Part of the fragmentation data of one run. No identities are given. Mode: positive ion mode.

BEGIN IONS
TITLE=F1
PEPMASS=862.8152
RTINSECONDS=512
86.099 40
95.108 40
170.790 20
170.996 20
177.103 20
198.866 20
214.256 20
215.142 20
218.960 40
223.227 20
225.872 20
260.109 20
356.966 20
382.315 40
438.306 20
442.192 20
452.330 20
470.362 20
475.240 20
478.068 20
480.271 20
485.298 20
499.996 20
500.323 20
567.784 20
576.568 20
861.192 40
862.814 100
END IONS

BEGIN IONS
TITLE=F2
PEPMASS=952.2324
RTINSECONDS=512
219.842 3
362.232 3
702.700 3
703.751 3
799.430 3
846.110 2
846.605 2
849.519 2
849.896 2
852.455 2
854.109 3
854.964 2
857.093 2
858.209 2
859.053 2
860.928 2
861.126 2
861.316 3
861.518 3
861.625 3
861.811 3
862.508 3
863.301 3
863.730 2
933.980 3
943.479 3
949.628 5
952.228 100
END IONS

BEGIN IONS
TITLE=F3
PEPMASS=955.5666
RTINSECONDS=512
952.453 49
952.562 100
952.670 29
952.787 7
952.896 4
955.570 25
END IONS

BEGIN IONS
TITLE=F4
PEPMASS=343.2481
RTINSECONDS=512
58.069 40
60.083 40
70.069 40
71.080 40
84.084 60
92.091 40
100.080 80
101.065 40
128.072 100
129.114 20
130.087 20
132.034 20
136.932 20
145.057 20
150.848 20
152.043 20
155.122 40
156.072 40
169.138 60
172.948 60
183.118 40
185.061 40
215.154 60
220.013 40
240.243 40
245.052 40
265.960 40
283.063 40
END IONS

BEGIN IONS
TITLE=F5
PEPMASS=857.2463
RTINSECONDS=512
72.081 33
84.042 17
86.105 17
100.075 17
102.062 25
104.058 17
128.083 17
260.114 33
343.245 25
602.373 25
603.028 25
635.391 25
635.731 33
636.068 33
678.422 33
678.752 57
679.081 100
682.403 25
682.660 25
682.910 25
817.106 33
817.222 54
817.359 89
817.476 80
817.608 41
817.737 25
827.964 25
855.707 41
END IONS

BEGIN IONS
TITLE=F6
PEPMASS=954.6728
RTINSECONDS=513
857.410 100
857.513 35
857.616 7
END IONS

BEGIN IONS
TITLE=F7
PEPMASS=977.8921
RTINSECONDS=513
176.836 12
217.098 6
247.200 6
254.814 6
266.279 6
271.927 6
276.282 6
286.124 6
287.335 6
290.088 6
293.073 6
300.774 6
308.202 6
323.752 12
514.202 6
521.731 6
630.904 12
768.238 12
797.857 12
823.220 12
839.790 12
933.113 12
954.897 100
955.118 31
955.222 31
955.361 12
959.998 12
977.903 12
END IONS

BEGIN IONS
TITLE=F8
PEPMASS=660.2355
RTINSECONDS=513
70.065 80
72.082 54
84.046 49
86.097 100
101.073 17
102.059 47
104.062 17
120.081 17
129.108 37
130.053 11
136.078 11
137.084 11
149.072 11
185.093 11
186.129 17
187.147 17
200.837 11
206.121 11
212.774 11
215.156 11
217.090 11
225.133 11
226.134 11
226.866 11
229.126 17
242.159 11
260.116 22
545.979 17
END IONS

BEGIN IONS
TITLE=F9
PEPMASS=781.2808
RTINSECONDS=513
70.067 40
72.081 79
73.086 40
101.070 40
102.052 40
104.058 40
129.106 60
155.085 40
170.154 40
229.130 40
243.096 40
260.111 100
262.114 40
364.653 40
373.219 40
467.292 40
527.009 40
527.309 40
537.726 40
573.525 40
593.331 40
603.376 40
619.343 40
682.671 60
682.917 60
726.759 60
728.985 60
779.728 60
END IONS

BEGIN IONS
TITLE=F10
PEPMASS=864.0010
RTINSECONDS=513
70.069 40
83.063 40
102.056 40
117.041 40
215.086 40
260.163 40
306.684 40
353.406 21
358.417 21
401.662 60
407.817 40
437.027 40
518.932 40
527.309 40
539.405 40
564.784 40
569.322 40
671.412 40
727.343 40
750.331 40
780.086 60
781.370 60
781.648 100
781.829 40
783.138 40
805.353 40
819.972 40
834.788 40
END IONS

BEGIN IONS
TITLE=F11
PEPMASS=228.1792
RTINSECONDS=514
47.028 43
47.988 43
55.969 43
66.052 43
95.066 100
99.099 43
102.952 43
112.056 100
135.147 50
138.111 100
146.851 43
149.898 43
152.081 43
157.022 43
161.061 43
161.909 50
162.853 43
164.113 43
167.839 43
170.014 43
173.923 43
176.907 50
177.015 43
178.098 43
180.180 43
182.109 50
184.085 43
210.176 50
END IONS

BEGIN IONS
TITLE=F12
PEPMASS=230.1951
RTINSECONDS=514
57.073 13
58.067 13
59.057 7
69.068 7
70.062 7
72.034 7
82.069 20
84.082 45
95.062 7
98.099 26
100.077 13
115.089 7
124.083 7
130.077 7
142.090 100
144.105 13
147.914 6
150.107 7
151.154 6
154.013 6
156.106 6
159.861 6
160.114 6
162.891 6
172.174 7
192.068 7
204.934 7
225.061 7
END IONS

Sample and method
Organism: Homo sapiens
MS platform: ABI Sciex 6600 TripleTOF
This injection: material: breast cancer cells; strain: MCF-7; genotype: wild type; chromatography: Reversed phase; ACQUITY UPLC BEH Amide (100 x 2.1mm,1.7um)
Dataset: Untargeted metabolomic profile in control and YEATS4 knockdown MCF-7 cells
